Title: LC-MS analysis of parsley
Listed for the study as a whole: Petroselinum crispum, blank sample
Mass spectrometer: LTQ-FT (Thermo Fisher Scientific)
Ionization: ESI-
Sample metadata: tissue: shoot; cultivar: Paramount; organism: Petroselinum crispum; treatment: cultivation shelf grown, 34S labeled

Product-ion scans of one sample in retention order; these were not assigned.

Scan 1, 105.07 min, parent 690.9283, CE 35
above 30% of base peak	644.8170 645.4894
10-30%	592.4285 606.0532 643.9384

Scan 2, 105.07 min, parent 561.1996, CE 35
above 30% of base peak	242.9259 262.0622 431.4576 514.2181 529.5234 543.1039

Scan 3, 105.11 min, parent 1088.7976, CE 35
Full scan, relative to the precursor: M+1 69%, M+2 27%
above 30% of base peak	1043.6986
10-30%	1046.5771

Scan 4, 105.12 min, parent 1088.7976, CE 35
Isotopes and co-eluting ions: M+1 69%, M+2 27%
above 30% of base peak	713.7047 1044.7383
10-30%	878.5048 1001.5193
below 10%	775.6615

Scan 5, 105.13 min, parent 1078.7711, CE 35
above 30% of base peak	749.3501 750.8745 1035.3275 1050.0085
10-30%	992.4586

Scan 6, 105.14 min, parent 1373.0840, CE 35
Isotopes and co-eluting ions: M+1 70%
above 30% of base peak	1285.0063 1328.9486
10-30%	1194.0061

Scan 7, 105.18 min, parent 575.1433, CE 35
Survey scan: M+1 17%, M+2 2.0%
above 30% of base peak	531.1240
10-30%	501.1432
below 10%	299.1417 457.1635 487.0070 519.2001

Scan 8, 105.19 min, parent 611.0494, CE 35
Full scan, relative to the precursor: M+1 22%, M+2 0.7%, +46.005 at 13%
above 30% of base peak	525.0767
below 10%	567.0697

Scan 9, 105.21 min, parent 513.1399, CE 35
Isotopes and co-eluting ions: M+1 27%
above 30% of base peak	163.0168 349.1973 469.2411
below 10%	144.9477 325.1808 367.1589

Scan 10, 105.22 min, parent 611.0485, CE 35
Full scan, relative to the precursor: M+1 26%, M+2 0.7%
above 30% of base peak	525.1032
below 10%	566.9833

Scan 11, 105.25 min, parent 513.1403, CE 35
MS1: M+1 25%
above 30% of base peak	163.0392 349.0992 469.1345
below 10%	325.0826 367.3499 495.1465

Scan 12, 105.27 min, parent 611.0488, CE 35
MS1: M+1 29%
above 30% of base peak	525.1077
below 10%	565.1854 567.1963 588.5770

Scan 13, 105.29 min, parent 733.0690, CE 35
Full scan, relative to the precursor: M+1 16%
above 30% of base peak	647.1400 689.2139
below 10%	589.0621 645.8284 687.6360 690.2100 709.7287 710.5168 711.4526 714.9911

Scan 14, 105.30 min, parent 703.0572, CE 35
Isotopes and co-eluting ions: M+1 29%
above 30% of base peak	617.0884
10-30%	659.0403
below 10%	616.0371 634.5184 635.2456 656.5425 658.2732 659.8542 680.2505 693.7570

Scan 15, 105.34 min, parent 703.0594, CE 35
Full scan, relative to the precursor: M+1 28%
above 30% of base peak	617.1870
10-30%	635.1140 659.0982
below 10%	612.7833 616.2597 650.0953 658.4924 674.5460 679.7448 680.4798

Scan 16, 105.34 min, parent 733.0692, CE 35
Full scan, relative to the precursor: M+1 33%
above 30% of base peak	647.1799 689.1317
below 10%	626.7959 646.2148 661.2133 680.8632 687.6263 702.7452 710.7773 714.5849

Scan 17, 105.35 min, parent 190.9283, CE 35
above 30% of base peak	146.9235

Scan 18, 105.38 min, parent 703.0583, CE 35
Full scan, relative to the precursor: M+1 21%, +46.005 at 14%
above 30% of base peak	617.1387
10-30%	659.1486 680.4726
below 10%	616.0100 635.1661 656.8201 658.4153 671.3894 672.8942 694.0589

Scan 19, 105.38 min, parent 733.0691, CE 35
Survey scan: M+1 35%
above 30% of base peak	647.2686 689.1213
below 10%	658.4288 679.8011 681.2575 689.8098 702.5296 709.6689 710.3745 714.7394

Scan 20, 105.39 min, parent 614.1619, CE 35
above 30% of base peak	568.1342 569.6670 570.4705
10-30%	523.7300 524.7761 528.0819 551.8246 571.3978 586.8671 604.4948

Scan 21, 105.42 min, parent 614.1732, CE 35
above 30% of base peak	523.9716 528.2161 539.9614 569.6600 571.4120 586.4102 588.7800 591.3425
10-30%	568.0574 609.2637

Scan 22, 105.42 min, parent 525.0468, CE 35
above 30% of base peak	379.2246 381.0894 480.9962
10-30%	378.2698 435.0140 436.9686 494.9650 503.3753 506.1756 507.1160

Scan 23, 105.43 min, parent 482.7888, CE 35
above 30% of base peak	336.8628
10-30%	438.0918 438.9396 460.2623
below 10%	436.8810 439.8769 446.4810 461.1999 461.9988 464.8574

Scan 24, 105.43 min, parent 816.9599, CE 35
above 30% of base peak	712.9582 727.1630 728.2794 731.0067 770.4302 773.5093 793.4257 794.9877 798.9952 800.9114

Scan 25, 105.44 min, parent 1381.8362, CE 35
above 30% of base peak	1187.3479 1335.6140
below 10%	1054.7754

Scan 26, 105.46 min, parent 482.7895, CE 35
above 30% of base peak	336.9085
10-30%	336.2143 438.9879
below 10%	190.9860 438.1810 439.7207 451.5115 460.2046 464.5614 473.5061

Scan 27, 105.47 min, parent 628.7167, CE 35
above 30% of base peak	336.7357 482.7261
10-30%	554.7001 572.8745 582.1321 583.2863 584.1432 585.0294 587.0374 610.9447

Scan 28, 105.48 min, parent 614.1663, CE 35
above 30% of base peak	523.5541 569.6988 570.8488 584.4142 590.6270 591.7040
10-30%	507.6025 524.8936 568.1113 579.1836

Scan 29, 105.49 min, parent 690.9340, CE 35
above 30% of base peak	581.4796 600.6293 619.7930 646.4500 647.4206 661.7764 667.5253 668.4449 675.6522 676.5269

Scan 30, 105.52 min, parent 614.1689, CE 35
above 30% of base peak	508.9633 523.7805 547.2621 568.9582 570.0352 570.8773 579.5901 591.4642 596.6380 598.4369

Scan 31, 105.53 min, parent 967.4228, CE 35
above 30% of base peak	817.6041 830.2361 877.9038 915.3277 920.5551 923.4709 926.3625 935.7796 937.3693 944.5457

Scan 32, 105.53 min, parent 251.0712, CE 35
above 30% of base peak	206.9698
10-30%	208.0601 223.0158 224.1015 224.8748 232.8294 235.9808
below 10%	117.1041 178.9989 182.0991

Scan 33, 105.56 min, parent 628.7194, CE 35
above 30% of base peak	293.0107 542.0429 562.5956 568.9199 585.8583 587.4373 593.0689 605.9711 610.3309 619.1967

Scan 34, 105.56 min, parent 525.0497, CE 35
above 30% of base peak	379.0026 381.0750 435.5046 480.2678 481.1555 516.3673
10-30%	436.9274 478.8857 501.9550 503.0104

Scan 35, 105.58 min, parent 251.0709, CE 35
above 30% of base peak	206.8393 232.8409
10-30%	209.0512
below 10%	180.9739 205.0365 222.9330 235.8686 248.9030

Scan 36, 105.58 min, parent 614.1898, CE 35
above 30% of base peak	467.8779 540.9056 556.1100 568.8266 569.7277 570.7391 591.6368 596.4777 598.9449 600.2563

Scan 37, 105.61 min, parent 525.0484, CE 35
above 30% of base peak	381.0786 480.9335
10-30%	303.1194 379.1492 413.3117 434.5258 435.6910 481.8807 483.9642 506.8436

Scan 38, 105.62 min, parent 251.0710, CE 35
above 30% of base peak	206.8963
10-30%	220.9331 232.8522 234.0279 236.0325
below 10%	162.9162 208.2028 219.8034 230.8932 238.8120

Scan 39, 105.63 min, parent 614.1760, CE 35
above 30% of base peak	524.0185 554.5114 567.9073 569.6533 570.6330 579.6927 583.6118 587.2024 592.5207 600.4455

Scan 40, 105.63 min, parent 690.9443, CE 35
above 30% of base peak	616.7432 631.6418 646.7159 647.5313 653.2320 658.3656 668.2779 672.8750 675.4555 681.6404

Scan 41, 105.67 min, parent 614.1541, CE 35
above 30% of base peak	567.8887 570.1381 570.8625 590.1740 596.0460
10-30%	507.7988 526.9747 540.8995 585.1119 599.9533

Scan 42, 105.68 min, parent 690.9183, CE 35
above 30% of base peak	602.0540 617.6822 625.0429 632.9059 640.6584 646.0150 647.0281 647.8481 663.1943 673.5118

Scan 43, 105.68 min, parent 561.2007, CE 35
above 30% of base peak	487.8669 516.7313 517.7902 525.0369 538.8879 540.3111 542.7955 545.9670
10-30%	518.8447 535.5683

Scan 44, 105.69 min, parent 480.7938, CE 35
above 30% of base peak	436.7666
10-30%	335.0237 406.9613 437.8013 450.3746 458.3604 459.4346 472.0791
below 10%	466.5699 467.7424

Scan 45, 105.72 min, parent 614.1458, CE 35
above 30% of base peak	541.6232 569.6699
10-30%	523.6907 524.7041 567.9410 576.2048 577.0861 592.8802 598.5405 600.2134

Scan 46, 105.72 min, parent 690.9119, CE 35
above 30% of base peak	618.9886 644.6886 645.9611 646.5809 647.6166 654.1481 659.0288 669.4106 676.8014
10-30%	616.8103

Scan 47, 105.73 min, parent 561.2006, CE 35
above 30% of base peak	470.8920 486.8068 516.9016 524.2107 525.8095 538.9111 552.3326
10-30%	538.2757 542.8012 543.6088

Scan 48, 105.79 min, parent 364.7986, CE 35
above 30% of base peak	334.8638 352.7992
10-30%	218.9890 321.2170
below 10%	291.1012 309.2232 318.9568 322.0452 346.9022 349.6512

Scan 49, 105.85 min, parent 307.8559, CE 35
above 30% of base peak	263.8520
below 10%	162.0482 210.0620 217.8726 253.0268 290.2477

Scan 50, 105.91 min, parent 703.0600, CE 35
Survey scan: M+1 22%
above 30% of base peak	617.1530 658.5435 660.0338 681.0389 693.2559
10-30%	586.4656 613.6800 666.7513 679.9987 684.5222

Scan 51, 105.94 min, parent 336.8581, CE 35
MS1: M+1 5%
above 30% of base peak	190.9700 292.8080
10-30%	146.9113
below 10%	263.0250 290.7697 319.9011

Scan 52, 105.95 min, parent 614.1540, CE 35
above 30% of base peak	523.8041 539.7638 540.6146 543.3421 567.7147 568.9827 569.8010
10-30%	483.6555 541.6408 582.8150

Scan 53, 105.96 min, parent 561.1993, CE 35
above 30% of base peak	487.8349 508.5274 516.9257 517.7291 523.5798 538.5500 539.6186 543.1484
10-30%	516.1557 543.8178

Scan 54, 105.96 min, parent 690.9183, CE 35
above 30% of base peak	604.8036 628.5609 644.8022 646.1924 647.5070 654.7830 669.3409 672.2601 677.3325
10-30%	653.8649

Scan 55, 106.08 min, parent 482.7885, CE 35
above 30% of base peak	336.8197
10-30%	408.8006 438.8833 453.5066 464.5187 468.1937
below 10%	422.7905 441.4970 457.0492 473.4003

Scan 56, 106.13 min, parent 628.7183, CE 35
above 30% of base peak	482.8252 584.5352 605.8182
10-30%	538.8159 570.3698 585.4337 598.3693 606.4566 610.8256 615.0474

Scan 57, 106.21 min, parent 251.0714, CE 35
above 30% of base peak	206.8244 233.0173
10-30%	205.0197 207.8343 223.9683
below 10%	127.1524 134.9783 220.9970 222.1998 233.7833

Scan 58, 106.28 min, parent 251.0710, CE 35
above 30% of base peak	206.9487 232.9225
10-30%	222.9953 225.0637
below 10%	167.1733 208.2331 209.0467 221.7572

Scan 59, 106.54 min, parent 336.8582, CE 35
above 30% of base peak	190.9369 292.8181
10-30%	146.8436 262.8286
below 10%	290.9286 292.0287 319.0294 319.9601

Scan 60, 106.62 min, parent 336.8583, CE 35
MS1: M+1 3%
above 30% of base peak	190.8978 292.7614
10-30%	146.9602
below 10%	262.9041 290.9704 319.8178

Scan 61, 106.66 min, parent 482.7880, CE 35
above 30% of base peak	336.9171
10-30%	408.8970 425.0440 438.4170 439.8672 451.8219 460.3423 464.1895
below 10%	437.0775 447.3838
